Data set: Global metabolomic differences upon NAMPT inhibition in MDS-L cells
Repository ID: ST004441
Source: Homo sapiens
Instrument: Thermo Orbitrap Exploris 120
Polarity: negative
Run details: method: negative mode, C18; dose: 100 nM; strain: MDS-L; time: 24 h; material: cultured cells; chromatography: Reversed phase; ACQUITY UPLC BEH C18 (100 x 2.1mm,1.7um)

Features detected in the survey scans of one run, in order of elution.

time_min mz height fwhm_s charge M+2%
3.46 136.991 4.4e4 6 - -
3.46 812.535 4.1e4 4 - -
3.46 189.077 3.9e4 9 - -
3.46 249.153 3.0e4 5 - -
3.46 247.082 3.0e4 4 - -
3.46 273.075 2.8e4 4 - -
3.46 87.009 2.5e5 8 - -
3.46 137.987 3.9e4 20 - -
3.46 73.030 3.7e4 20 - -
3.46 98.025 3.1e4 4 - -
3.47 202.970 3.5e4 7 - -
3.47 83.050 3.5e4 7 - -
3.47 248.973 6.1e4 6 - -
3.47 79.018 4.3e4 9 - -
3.47 570.331 4.2e4 10 - -
3.47 320.190 3.6e4 5 - -
3.47 122.024 3.4e4 8 - -
3.47 104.954 3.3e4 12 - -
3.48 307.195 5.0e4 8 - -
3.48 342.173 4.5e4 2 - -
3.48 625.560 4.1e4 3 - -
3.48 212.911 3.6e4 3 - -
3.48 272.820 4.3e4 9 - -
3.48 183.066 3.2e4 2 - -
3.48 369.268 3.1e4 2 - -
3.48 227.129 3.0e4 3 - -
3.49 136.893 5.2e4 3 - -
3.49 122.025 3.4e4 4 - -
3.49 802.560 3.3e4 5 - -
3.49 99.926 3.2e5 9 - -
3.49 367.270 4.0e4 2 - -
3.49 219.852 3.1e4 6 - -
3.49 247.119 2.9e4 3 - -
3.50 156.945 3.7e5 52 - -
3.50 135.945 6.9e4 1 - -
3.50 177.913 5.7e4 3 - -
3.50 227.015 4.6e4 16 - -
3.50 317.779 4.3e4 10 - -
3.50 181.014 4.3e4 3 - -
3.50 158.912 4.0e4 5 - -
3.50 128.933 3.4e4 15 - -
3.50 213.113 3.3e4 4 - -
3.50 269.249 3.2e4 3 - -
3.50 285.098 3.1e4 1 - -
3.50 165.056 3.0e4 4 - -
3.50 116.895 3.0e4 5 - -
3.50 187.134 2.9e4 2 - -
3.50 181.018 2.9e4 3 - -
3.50 369.301 7.8e4 4 - -
3.50 157.886 4.6e4 2 - -
3.50 197.022 3.9e4 6 - -
3.50 345.155 3.6e4 7 - -
3.51 347.094 4.0e4 5 - -
3.51 116.906 5.7e4 2 - -
3.51 158.912 4.1e4 8 - -
3.51 116.952 4.0e4 9 - -
3.51 536.406 3.6e4 5 - -
3.51 276.058 3.2e4 5 - -
3.52 229.144 3.0e4 5 - -
3.52 702.597 4.2e4 5 - -
3.52 297.244 3.6e4 3 - -
3.52 269.212 3.3e4 3 - -
3.52 571.326 3.3e4 5 - -
3.52 790.539 3.3e4 5 - -
3.52 313.129 3.0e4 4 - -
3.53 126.905 4.7e4 8 - -
3.53 212.911 3.6e4 3 - -
3.53 93.001 3.3e4 2 - -
3.53 155.035 2.9e4 3 - -
3.53 104.954 2.8e4 6 - -
3.53 221.067 5.3e4 8 - -
3.53 137.024 4.2e4 15 - -
3.53 307.095 2.9e4 6 - -
3.53 344.174 2.9e4 2 - -
3.54 88.004 1.3e5 45 - -
3.54 163.912 3.8e4 17 - -
3.54 885.548 3.8e4 8 - -
3.54 241.996 3.3e4 2 - -
3.54 84.009 3.2e4 2 - -
3.54 861.550 3.0e4 3 - -
3.54 420.152 2.8e4 3 - -
3.54 160.869 2.8e4 1 - -
3.54 194.049 5.7e4 6 - -
3.54 302.073 4.6e4 12 - -
3.54 212.979 4.4e4 15 - -
3.54 145.087 2.9e4 7 - -
3.54 403.289 2.8e4 2 - -
3.55 677.550 9.8e4 15 - -
3.55 270.797 4.4e4 5 - -
3.55 347.094 4.2e4 4 - -
3.55 567.190 3.7e4 9 - -
3.55 411.094 3.6e4 3 - -
3.55 247.082 3.4e4 8 - -
3.55 246.106 3.1e4 3 - -
3.55 611.329 3.1e4 2 - -
3.55 98.025 2.8e4 3 - -
3.55 92.928 1.2e5 21 - -
3.55 116.972 1.2e5 9 - -
3.55 162.866 3.7e4 5 - -
3.55 233.103 3.0e4 4 - -
